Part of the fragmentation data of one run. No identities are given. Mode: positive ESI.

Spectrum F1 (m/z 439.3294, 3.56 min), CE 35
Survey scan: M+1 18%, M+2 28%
62.0603 4
102.0919 14
202.1809 100
307.0449 7
334.1537 2

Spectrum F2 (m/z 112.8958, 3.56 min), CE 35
52.3385 81
52.6861 100
58.2689 89
61.6509 88
65.7423 82
71.4626 91
74.8706 79
91.4393 96

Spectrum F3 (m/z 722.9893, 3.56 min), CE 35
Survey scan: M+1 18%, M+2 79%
52.9632 3
81.1105 3
84.0649 3
109.0650 3
112.8960 8
175.0023 7
237.1949 3
299.0879 3
307.0451 100
345.0009 32
365.4144 3
372.9023 3
418.9334 18
532.1127 3
551.2649 3
573.4549 3
651.0374 5

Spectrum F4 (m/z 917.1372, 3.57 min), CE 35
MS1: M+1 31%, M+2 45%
112.8962 100
114.8930 3
143.1776 2
157.8881 2
234.1951 2
297.2528 2
307.0446 13
344.9771 4
345.0011 75
380.9774 19
570.9718 2

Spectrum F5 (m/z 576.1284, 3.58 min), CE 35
175.0022 13
176.0056 2
307.0450 100
308.0484 59

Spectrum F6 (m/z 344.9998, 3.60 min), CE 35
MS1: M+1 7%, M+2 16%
84.0813 18
100.0759 26
212.9583 38
299.1275 14
345.0012 100

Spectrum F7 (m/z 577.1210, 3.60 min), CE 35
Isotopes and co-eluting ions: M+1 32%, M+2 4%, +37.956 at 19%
71.8923 3
72.0238 4
102.0918 4
173.0506 4
175.0025 6
176.1170 4
177.0001 7
305.8259 4
307.0451 45
308.0485 29
309.0431 100
402.4508 5
515.7354 4
539.2817 4

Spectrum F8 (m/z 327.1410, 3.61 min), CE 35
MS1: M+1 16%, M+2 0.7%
59.0608 100
137.0464 5

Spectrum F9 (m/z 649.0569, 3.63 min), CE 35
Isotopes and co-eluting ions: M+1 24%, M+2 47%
112.8962 100
307.0450 8
345.0010 33

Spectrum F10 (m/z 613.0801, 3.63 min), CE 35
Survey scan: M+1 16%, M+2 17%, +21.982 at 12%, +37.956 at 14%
140.8577 2
149.9703 2
212.9578 6
345.0013 100
510.7281 2

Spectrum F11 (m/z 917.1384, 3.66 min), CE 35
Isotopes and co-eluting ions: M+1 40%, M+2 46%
64.9117 3
109.9388 4
112.8962 100
141.1481 3
212.9576 4
264.7518 3
298.2872 3
307.0451 12
345.0010 84
345.0236 6
345.7858 3
380.9779 26
421.8234 3
467.1019 3
613.0837 3
617.1962 4
673.3230 3
699.3217 4

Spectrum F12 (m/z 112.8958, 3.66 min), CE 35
58.0861 99
72.7248 100
74.1289 86
85.9502 89

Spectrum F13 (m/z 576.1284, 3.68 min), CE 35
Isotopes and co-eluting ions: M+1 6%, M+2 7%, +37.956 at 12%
80.8964 2
175.0020 10
307.0451 100
308.0484 51
321.7744 2
401.9533 2
417.9102 2

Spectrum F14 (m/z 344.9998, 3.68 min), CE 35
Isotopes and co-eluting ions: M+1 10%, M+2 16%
84.0812 26
100.0760 31
102.0088 18
113.0467 16
170.1745 18
212.9584 33
261.1446 17
280.0202 21
308.9846 19
324.3085 16
345.0008 100

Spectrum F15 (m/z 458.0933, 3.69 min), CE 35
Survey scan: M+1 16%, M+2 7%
111.0874 5
175.0022 10
190.0133 100
193.9776 6
236.9438 5
265.0353 5
307.0449 44
414.7409 6

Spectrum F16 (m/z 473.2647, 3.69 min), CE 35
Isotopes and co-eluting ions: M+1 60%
59.0608 100
134.8825 7
149.9713 8
149.9800 11
149.9993 7
204.1357 8
217.1941 8
335.9170 10
400.4711 9
458.7503 8

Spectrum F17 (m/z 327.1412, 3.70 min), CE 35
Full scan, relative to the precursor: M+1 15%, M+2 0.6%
59.0608 100
137.0465 5

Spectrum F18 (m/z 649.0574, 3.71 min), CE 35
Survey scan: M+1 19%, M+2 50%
62.9411 2
77.0986 3
91.8659 3
110.8706 3
112.8962 100
151.1893 3
179.1106 3
267.9826 3
296.7397 3
307.0444 10
345.0011 37
351.0423 3
555.4066 3

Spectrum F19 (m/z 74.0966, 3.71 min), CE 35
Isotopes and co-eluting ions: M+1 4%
51.7082 8
74.0968 100

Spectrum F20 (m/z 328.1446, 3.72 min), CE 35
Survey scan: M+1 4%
59.0608 100
60.0559 13
60.0576 7
60.0640 18
149.9675 5
149.9959 8
150.0040 6
151.8492 8
171.0093 5

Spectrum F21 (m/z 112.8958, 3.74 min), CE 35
79.9395 38
82.1135 41
95.8908 35
105.1048 36
112.8960 100

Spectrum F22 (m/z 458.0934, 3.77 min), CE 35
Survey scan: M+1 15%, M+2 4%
58.0786 7
97.0329 8
112.8957 7
190.0132 100
288.1831 7
307.0448 41
341.3766 7
374.9091 8

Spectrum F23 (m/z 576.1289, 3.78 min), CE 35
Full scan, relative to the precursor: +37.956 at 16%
68.9486 16
160.1819 23
185.0300 19
192.8775 17
200.7914 16
262.8997 18
307.0452 100
308.0477 38
488.0497 19

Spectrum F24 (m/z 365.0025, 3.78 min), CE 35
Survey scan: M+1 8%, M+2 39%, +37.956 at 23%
57.0232 29
70.0654 37
96.9221 100
112.8961 73
149.9759 37
149.9920 46
149.9998 37
172.7889 37
203.8599 37
206.1523 34
257.7397 33
307.0455 52

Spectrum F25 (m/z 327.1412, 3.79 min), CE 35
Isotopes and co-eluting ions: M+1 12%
59.0607 100
61.0748 7
68.9993 6
74.9084 7
98.9847 10
168.2019 7
302.0309 7
313.9830 6

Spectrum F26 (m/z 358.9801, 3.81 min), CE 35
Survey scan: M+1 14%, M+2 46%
59.9905 18
63.0850 8
65.9488 7
88.0220 47
116.0535 100
149.9733 9
149.9811 11
149.9975 11
150.0054 10
150.0131 8
191.0860 7
205.0328 8
229.9737 11
234.1233 8
292.1487 8
358.9813 58

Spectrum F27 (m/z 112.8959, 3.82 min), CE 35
51.6107 41
52.6525 43
55.6988 47
59.1291 43
65.5000 50
79.8091 50
87.3058 45
105.1698 47
108.0164 43
112.8965 100

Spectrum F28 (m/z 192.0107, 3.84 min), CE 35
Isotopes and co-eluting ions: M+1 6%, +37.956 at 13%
70.0885 68
85.0910 79
166.8979 100
183.1830 88

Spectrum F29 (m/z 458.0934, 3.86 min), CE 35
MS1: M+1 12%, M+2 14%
104.8970 20
127.9989 21
172.8821 22
190.0131 100
247.9594 24
307.0441 38

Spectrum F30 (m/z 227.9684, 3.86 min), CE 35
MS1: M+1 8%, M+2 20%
53.5501 87
54.2969 83
80.2027 84
82.6848 86
112.6911 100
206.6213 100

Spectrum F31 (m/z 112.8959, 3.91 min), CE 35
52.0515 35
74.9460 31
83.1101 34
87.1154 31
112.8961 100

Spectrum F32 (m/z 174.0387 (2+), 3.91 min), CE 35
54.3766 4
58.0653 6
59.8410 5
60.7885 4
60.8060 4
64.6348 4
65.0267 4
65.1061 4
71.3310 5
72.0448 7
76.6427 4
80.0841 4
80.4156 5
87.5322 5
88.1806 4
100.0762 100
109.1703 4
131.4047 5
132.9555 5
156.1499 10
157.1340 11
174.0389 23
204.7619 5
215.2275 5
238.9927 4
283.4616 5
299.0914 4
339.8254 5

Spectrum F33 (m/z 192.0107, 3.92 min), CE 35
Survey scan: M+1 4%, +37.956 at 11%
60.9086 35
65.9266 30
67.2486 26
68.9368 25
69.1983 31
80.5154 29
93.1340 28
129.4040 28
134.6691 30
173.5361 100

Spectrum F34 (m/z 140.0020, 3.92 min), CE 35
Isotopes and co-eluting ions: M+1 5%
96.0118 71
108.9721 67
121.0402 100

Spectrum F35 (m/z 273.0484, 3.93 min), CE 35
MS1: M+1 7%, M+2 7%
69.9268 62
75.0444 71
107.0177 62
112.8959 83
115.9612 71
149.9665 64
149.9738 100
149.9812 97
149.9959 66
150.0107 76
152.1033 64
192.1449 60

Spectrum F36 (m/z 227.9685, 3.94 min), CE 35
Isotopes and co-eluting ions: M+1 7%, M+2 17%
63.0035 81
98.0479 89
99.9102 83
112.8908 87
168.1680 100

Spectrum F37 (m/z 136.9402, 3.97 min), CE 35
55.0293 42
64.9213 32
67.0291 38
94.0403 76
107.9999 34
110.0352 100
119.0357 83

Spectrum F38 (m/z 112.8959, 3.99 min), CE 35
95.0244 57
112.8961 100

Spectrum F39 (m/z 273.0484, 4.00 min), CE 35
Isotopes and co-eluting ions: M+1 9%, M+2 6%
54.0170 61
57.0702 64
75.0443 74
81.8804 67
81.9607 66
110.0938 65
112.0011 61
112.8962 100
267.9266 66
269.8518 74

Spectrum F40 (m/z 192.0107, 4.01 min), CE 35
58.0314 76
67.1749 82
70.2922 80
70.8648 90
88.7212 82
102.6515 86
121.3220 100
163.4173 84

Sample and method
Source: Vibrio cholerae
Instrument: Thermo Fusion Orbitrap
Method: hilic pos
Material: bacterial cells
Strain: N16961 background
This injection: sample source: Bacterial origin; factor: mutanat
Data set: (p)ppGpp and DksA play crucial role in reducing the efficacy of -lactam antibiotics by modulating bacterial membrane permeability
